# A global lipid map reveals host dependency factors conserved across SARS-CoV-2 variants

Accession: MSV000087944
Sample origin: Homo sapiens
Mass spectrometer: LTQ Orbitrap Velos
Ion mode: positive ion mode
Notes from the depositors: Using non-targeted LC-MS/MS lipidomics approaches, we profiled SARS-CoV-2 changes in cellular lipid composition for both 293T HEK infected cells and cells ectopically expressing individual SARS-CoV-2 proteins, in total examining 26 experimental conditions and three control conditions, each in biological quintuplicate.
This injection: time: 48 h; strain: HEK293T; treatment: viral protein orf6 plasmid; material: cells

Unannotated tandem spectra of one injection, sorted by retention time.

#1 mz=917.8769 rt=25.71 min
367.3324 999
605.5991 422
917.8773 362
338.3060 88
268.3003 47
618.5937 22
101.9852 16
367.2643 15
580.5782 11
899.8653 10

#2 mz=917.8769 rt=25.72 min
605.8769 999
899.8569 163
618.5822 32
580.6062 20
338.3112 16
268.2952 11

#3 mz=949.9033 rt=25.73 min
399.3592 999
605.5999 732
338.3063 164
268.3007 76
949.9052 37
132.0659 20

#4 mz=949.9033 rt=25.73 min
399.7157 999
605.7493 830
606.3748 324
932.0544 13
338.4087 13

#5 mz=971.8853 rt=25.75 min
971.8817 999
940.0853 551
941.0426 199
954.0413 23
841.0110 23
896.0676 22
634.7230 14
955.0780 12
874.0216 9
842.0071 7
941.7093 6

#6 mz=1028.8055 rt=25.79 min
995.8718 999
996.9100 901
764.5780 679
1010.7973 673
968.7372 517
946.7805 465
998.9186 413
983.0614 366
746.6239 365
969.8796 318
504.2768 263
1009.8685 206
912.7209 204
854.0649 188
772.5414 185
854.7969 150
943.4860 145
714.4832 138
1011.6176 136
971.0309 131
476.4218 119
887.8741 110
579.4470 104
922.7419 103
913.7943 102
845.2931 102
792.7478 102
967.8442 101

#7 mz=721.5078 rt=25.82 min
397.3445 999
184.0226 614
703.6832 536
661.7151 298
601.5696 196
580.8080 189
639.5861 187
702.6232 178
663.7008 160
704.7373 125
653.3438 121
385.3120 120
685.7396 116
547.4921 108
531.1480 94
597.6071 93
437.4191 93
623.5840 91
576.4161 91
638.9343 90
595.5600 88
629.9197 80
438.4730 71
659.4256 65
298.2484 62
493.5193 61
658.4970 61
636.5411 60

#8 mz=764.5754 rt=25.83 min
746.6211 999
745.6483 633
497.5947 571
268.3276 144
663.2491 88
493.5735 79
747.5576 75
551.6017 71
704.8068 71
184.0908 61
623.6764 55
748.5921 52
705.7994 48
721.6750 45
521.5143 43
706.7377 42
729.5325 41
549.4171 37
508.4932 37
495.4929 31
547.5370 30
640.7622 30
617.7266 27
510.6078 25
703.9077 25
395.1956 24
492.5485 24
467.4974 23

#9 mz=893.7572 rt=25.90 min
268.3005 999
146.9832 385
269.3049 377
574.0410 293
367.3324 247
666.7738 244
695.7143 236
802.4965 232
209.8224 215
556.4331 214
395.7473 209
157.8692 209
149.8916 206
877.6281 200
386.0184 196
634.6167 193
492.7565 192
538.7700 191
178.0835 183
108.0634 177

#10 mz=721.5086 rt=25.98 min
184.0739 999
397.2755 226
208.9156 116
185.9151 114
424.4302 113
508.0502 111
225.0783 109
165.1714 109
642.2476 108
520.5948 106
638.2562 101
400.6895 98
466.8341 92

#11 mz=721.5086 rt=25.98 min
184.0370 999
703.7409 729
397.3951 622
366.4145 484
597.6642 390
663.7197 302
623.5339 297
702.6917 280
661.7126 261
595.3510 203
677.5601 162
630.0725 159
185.1451 132
603.1608 129
455.4545 125
437.3509 125
496.3012 122
365.3782 111
364.4228 110
493.1942 103
206.0166 102
603.9094 100
639.4221 96
431.4401 91
689.1786 91
465.3146 84
478.5004 81
385.2035 79

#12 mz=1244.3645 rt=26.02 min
896.8320 999
1185.8645 510
1228.0618 352
1226.0609 290
1114.1101 271
1227.2122 258
904.8286 248
924.7657 232
1113.0887 218
1185.0742 212
1214.9082 202
847.3990 202
1210.3230 199
713.7164 187
1188.5396 177
898.4711 174
864.5380 173
897.7823 161
935.6550 155
1060.0438 153
804.6349 142
1167.7528 138
1162.2194 121
966.6162 117
1177.7476 116
866.7640 116
1001.8093 111
1163.2981 111

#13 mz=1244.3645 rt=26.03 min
1226.0856 999
923.9167 378
1227.0950 366
922.8262 233
1088.2192 222
1224.8918 164
1162.9536 134
1202.6591 124
863.8818 122
1081.6066 107
897.8369 102
727.8852 100
1008.0881 98
1207.6082 96
1102.0237 91
1185.3027 77
905.6163 71
1111.8594 69
936.8126 61
1161.6549 59
868.9000 58
959.8286 57
1093.9362 57
1208.5044 56
1118.0770 56
1103.9329 50
903.2789 50
1150.2759 49

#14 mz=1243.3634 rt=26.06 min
1226.0925 999
1225.0938 886
904.5917 345
903.8513 298
922.8338 261
1174.9615 232
1183.1558 228
1185.9355 165
1226.9100 151
1184.7957 135
923.8579 133
1110.9969 130
1183.9791 128
903.0600 126
622.3991 118
623.0894 111
960.5527 111
740.7748 105
632.7448 101
1161.7814 90
1199.3979 81
937.6033 80
939.6646 79
961.9422 77
802.8007 75
1160.8424 72
957.5915 72
421.2670 70

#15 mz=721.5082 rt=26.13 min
184.1135 999
703.6790 775
702.7864 719
663.5806 554
397.3661 485
492.3297 470
595.3180 440
639.4318 421
519.4478 385
636.3081 368
661.6411 361
623.6594 324
465.3384 289
437.2701 258
489.3862 240
338.3600 207
365.3694 205
467.3755 202
659.8301 202
520.4231 201
597.6233 199
662.4586 185
581.4306 177
364.3639 170
685.8487 159
547.6301 156
578.3792 156
493.4946 154

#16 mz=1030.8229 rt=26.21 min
766.5951 999
948.7740 697
970.6252 546
971.9335 325
1012.9737 304
962.9001 298
504.4045 282
972.8731 282
847.7499 273
748.7359 245
1012.0663 147
1000.8291 126
522.3582 120
746.4002 113
984.9968 96
945.4933 93
778.6091 73
988.0765 72
846.7249 71
1013.9140 61
887.7268 59
479.4686 58
606.6862 48
943.8007 45
717.5143 45
831.5370 43
1022.1078 43
507.3149 43

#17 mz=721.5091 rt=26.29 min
703.6421 999
702.8063 854
184.1822 698
595.2227 581
661.1805 377
397.4559 285
663.5768 266
639.1339 222
661.7852 215
623.5688 211
580.7087 191
595.8234 176
581.5999 166
629.8057 157
577.0460 153
531.6275 148
579.5093 147
636.6074 147
437.4044 146
469.4397 144
577.8167 132
463.4816 130
653.1113 130
597.5798 116
465.2402 113
436.4855 111
515.5759 109
459.3828 107

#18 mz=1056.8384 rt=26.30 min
996.8335 999
997.8227 501
792.6516 419
974.8594 342
996.0261 264
872.8687 247
1038.3311 154
504.2979 131
1039.0206 127
988.9319 120
998.7892 116
803.6763 115
804.7025 106
994.9770 65
875.6373 57
1039.9617 56
871.0748 55
1021.1238 55
800.6290 52
506.3798 50
480.3837 50
880.7689 45
774.7706 42
939.0756 41
971.8101 41
873.7043 38
718.7960 36
923.4561 33

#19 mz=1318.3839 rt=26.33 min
1027.2056 999
1063.6804 400
1119.2919 308
1127.7509 296
1267.6816 185
877.5329 174
1246.9071 148
1217.1333 49

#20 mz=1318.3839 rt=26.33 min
1299.9916 999
1295.0026 404
1185.8291 373
729.4462 156
916.8826 101
1264.5115 50

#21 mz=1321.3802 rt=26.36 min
1303.4998 999
1261.1604 884
1042.8170 577
1262.1447 544
1209.2395 380
1286.0870 350
1276.1772 343
1149.5057 299
1263.2638 275
1267.9948 248
1221.4586 158
1304.1191 148
1233.5067 126
688.3094 98
483.2250 62
764.8651 49

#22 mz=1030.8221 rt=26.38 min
962.7154 999
948.8618 884
970.7728 809
1012.9222 662
972.8036 544
773.6480 446
984.9053 404
766.7040 394
945.9081 389
971.7501 322
774.7733 316
1001.1106 309
989.7189 290
988.3267 289
552.3514 247
1011.8627 243
887.8284 221
982.9509 219
504.5238 212
847.9676 209
748.5463 182
998.7889 166
964.2875 164
967.3203 154
648.2214 153
905.1248 151
746.7635 149
544.5399 140

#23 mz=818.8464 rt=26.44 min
552.1497 999
551.4608 674
605.6178 232
800.8686 22
533.6310 20
606.2426 10

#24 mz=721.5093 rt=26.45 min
703.0153 999
184.0948 872
397.2998 748
364.4173 596
639.4135 560
703.8195 531
595.4478 449
663.5630 418
437.2746 370
366.4362 354
701.0742 299
365.4159 280
665.0466 279
706.1976 249
653.2350 236
623.5827 235
577.5469 210
638.7356 198
704.5643 189
597.6146 187
435.3270 174
580.5347 173
410.4983 168
463.2376 160
646.9445 160
237.0775 157
661.5134 141
371.2307 140

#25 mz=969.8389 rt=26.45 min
184.0739 999
873.0487 52
689.6459 43
334.6733 43
742.0327 42
822.6653 40
779.9127 40
591.6855 39
802.4401 39
346.2624 37
125.0005 37
109.0502 34
137.0099 34
144.9457 31
112.9385 30

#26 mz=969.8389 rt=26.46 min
685.6207 999
909.8065 124
911.8452 97
713.6292 95
624.5866 75
951.9931 63
887.6284 58
884.7186 58
845.9077 58
909.1596 56
952.9159 53
623.5252 49
626.3965 44
829.7054 35
687.6486 32
684.4769 32
853.8617 29
881.2120 29
717.5012 29
851.9259 28
647.7672 28
622.5391 27
950.9265 27
912.7003 25
648.6041 24
940.7687 22
691.6786 21
683.8076 20

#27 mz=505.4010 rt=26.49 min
487.5161 999
488.4395 719
447.2390 559
496.8036 455
253.0914 438
445.3560 318
437.1826 236
486.5817 196
365.1553 188
469.2208 182
475.4502 178
423.3735 162
436.5161 161
421.2939 148
335.6625 140
461.5016 132
363.2038 131
449.2262 130
309.2817 126
438.4020 118
361.1905 112
415.3884 101
305.3533 100
462.6643 100
387.4035 99
406.6724 96
463.4865 89
177.1820 86

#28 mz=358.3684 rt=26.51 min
106.0803 999
284.2913 966
298.3012 780
341.3484 709
266.2279 673
228.1229 559
262.8945 476
268.3194 442
160.9410 357
276.2716 353
302.2374 350
243.2917 327
301.1931 230
175.1376 191
128.0934 143
147.1823 140
247.0858 129
103.1276 125
137.0397 120
153.0382 101
273.1251 99

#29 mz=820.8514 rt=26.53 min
268.3010 999
269.3043 651
552.5562 158
270.3077 81
606.6041 75
551.5527 70
553.5593 57
607.6071 29
605.6013 22
820.8564 20
338.3065 19
339.3096 19

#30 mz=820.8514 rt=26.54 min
552.8391 999
551.7991 766
268.3003 175
553.6367 132
269.2989 107
606.6238 76
605.6174 26
607.6279 21
801.8470 10

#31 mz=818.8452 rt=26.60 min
551.6081 999
552.2241 475
268.2768 311
605.6161 129
800.8682 11

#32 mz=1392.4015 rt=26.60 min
1375.3063 999
1179.6044 415
1362.9539 291
1168.1104 281
1115.7123 264
1311.9927 240
1334.1967 232
1340.5172 156
1311.3542 149
1138.8815 148
1328.2626 120
1235.6132 113
733.4357 97
1344.8613 81
1376.2982 81
1347.4758 79
1135.1045 30

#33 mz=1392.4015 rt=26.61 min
1374.1487 999
1375.3180 277
799.4661 181
1360.2875 168
825.5774 157
654.8307 154
1173.1039 108
1355.9940 102
1358.7786 97
1133.1996 88
1314.4312 85
1339.7457 81
1029.9614 77
1371.4589 76

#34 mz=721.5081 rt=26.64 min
184.0667 999
703.7519 934
702.7380 799
364.3411 678
638.8242 652
365.4280 476
663.4379 419
366.3863 364
704.6488 306
437.4979 269
685.7249 260
647.5577 257
397.2921 256
639.6481 247
581.4694 241
653.7418 228
488.7548 209
652.0071 205
577.4565 165
679.5829 164
579.7025 162
339.1059 155
661.6132 153
636.6791 152
435.3734 133
438.2037 123
369.4200 119
283.3369 118

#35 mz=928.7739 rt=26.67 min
910.7634 999
645.6610 271
664.6730 260
911.6510 213
646.5767 194
745.7828 174
644.6562 167
643.6502 161
868.7695 123
627.6770 123
351.3514 115
323.3395 112
796.8248 90
504.5379 89
869.8346 82
617.5831 76
690.8190 71
671.6837 65
912.4028 64
900.3399 62
589.2750 61
846.6541 61
522.3925 60
655.6039 59
898.8339 58
893.3235 58
606.6585 58
718.6298 54

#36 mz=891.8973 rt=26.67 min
341.3536 999
605.6001 729
338.3068 133
268.3008 64
891.9002 46
606.6022 20
342.3571 15

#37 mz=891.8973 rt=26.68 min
341.6886 999
606.2645 620
605.6039 533
767.7604 22
873.9304 12

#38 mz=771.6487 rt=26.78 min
543.4583 999
571.4557 903
771.6555 885
515.4387 751
517.4319 613
489.4018 522
599.5029 502
549.5093 152
545.5515 149
521.4965 148
493.4214 123
495.4927 104
577.5196 96
467.4452 81
516.6992 33
544.4005 32
572.3330 23
523.5444 21
487.4166 18
600.6298 12
518.5209 12

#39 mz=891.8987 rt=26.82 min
341.3536 999
605.6001 738
338.3067 137
268.3008 65
891.8995 45
341.2933 10

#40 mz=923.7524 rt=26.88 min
864.9187 999
863.9086 500
641.5599 378
595.5311 301
906.0925 291
645.6790 220
573.5787 200
579.7101 175
637.7072 172
740.6364 162
865.9124 162
650.1646 140
718.7545 132
549.6173 129
639.5079 127
533.4087 126
652.5706 123
805.6705 121
855.5229 120
619.4639 114
341.3248 113
893.7816 109
838.6234 108
906.8540 106
695.5268 100
617.6123 92
667.5801 91
593.4027 89

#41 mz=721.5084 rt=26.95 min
703.7385 999
183.9897 903
702.6798 745
437.2907 464
661.6797 352
364.4487 310
397.2069 271
185.0494 246
338.3880 241
597.5107 218
663.5011 201
410.2773 193
365.9944 177
383.4248 167
623.5677 161
483.5208 144
381.3418 136
382.3003 136
685.4760 134
605.5808 130
704.7802 130
653.6179 129
363.3545 128
636.4133 126
464.4015 118
639.4233 116
435.4322 109
593.6482 108

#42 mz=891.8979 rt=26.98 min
341.3532 999
605.5994 737
338.3064 134
268.3006 61
891.8990 48

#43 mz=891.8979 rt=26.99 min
605.6315 999
606.2377 550
268.2928 56
873.8543 11

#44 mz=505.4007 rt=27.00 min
252.9630 999
445.4625 496
497.1137 273
406.4920 234
249.1735 187
447.2321 183
469.4186 165
269.2322 161
297.2941 158
420.2812 154
444.8487 151
309.3838 147
438.0193 141
388.8121 140
437.2295 138
341.3266 131
385.3028 131
123.1601 128
282.2752 127
166.1549 118
285.3582 116
185.1426 110
483.9552 103
488.3483 103
287.2599 102
347.3350 100
307.1678 99
291.2159 98

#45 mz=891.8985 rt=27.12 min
341.3536 999
605.6001 748
338.3067 132
268.3009 63
891.8993 48

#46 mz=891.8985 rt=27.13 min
341.6751 999
605.7031 790
606.3111 396
268.3324 42

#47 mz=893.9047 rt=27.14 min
341.3535 999
342.3568 948
606.6028 905
607.6059 645
893.9047 393
605.5999 263
343.3596 222
339.3102 44
338.3059 43
268.3001 27
269.3034 20
342.4178 12
342.2780 11
340.3141 11

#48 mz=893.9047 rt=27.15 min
606.8184 999
341.3857 282
342.3692 225
605.6809 189
607.6428 179
343.3682 32
268.3004 22
269.2961 13

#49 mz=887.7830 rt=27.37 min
184.0741 999
337.3232 512
827.7153 489
551.5533 389
601.5715 331
690.5958 310
266.2858 292
631.4766 292
527.2338 283
295.1328 216
268.0472 211
312.7663 205
428.4231 200
427.4614 195
876.1796 183
284.1394 183
182.0484 179
110.9096 179
774.5270 176
110.8538 174
286.9434 174
123.0544 170
163.0628 162
90.1042 156
129.1496 153

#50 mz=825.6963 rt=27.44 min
571.5038 999
825.7032 924
569.4855 890
597.5002 671
543.4856 500
545.4880 270
599.5352 241
549.5367 119
547.4785 101
572.4894 96
575.5348 87
570.4998 83
598.5095 64
521.4559 55
544.5030 50
577.5398 42
625.5457 35
523.4967 33
541.4084 29
600.5244 28
546.4402 22
548.7170 19
557.4827 16
517.5954 15
573.5400 14
550.5090 13
576.6643 13
551.4664 12

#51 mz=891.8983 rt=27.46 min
341.3533 999
605.5994 732
338.3063 143
268.3005 69
891.8969 39
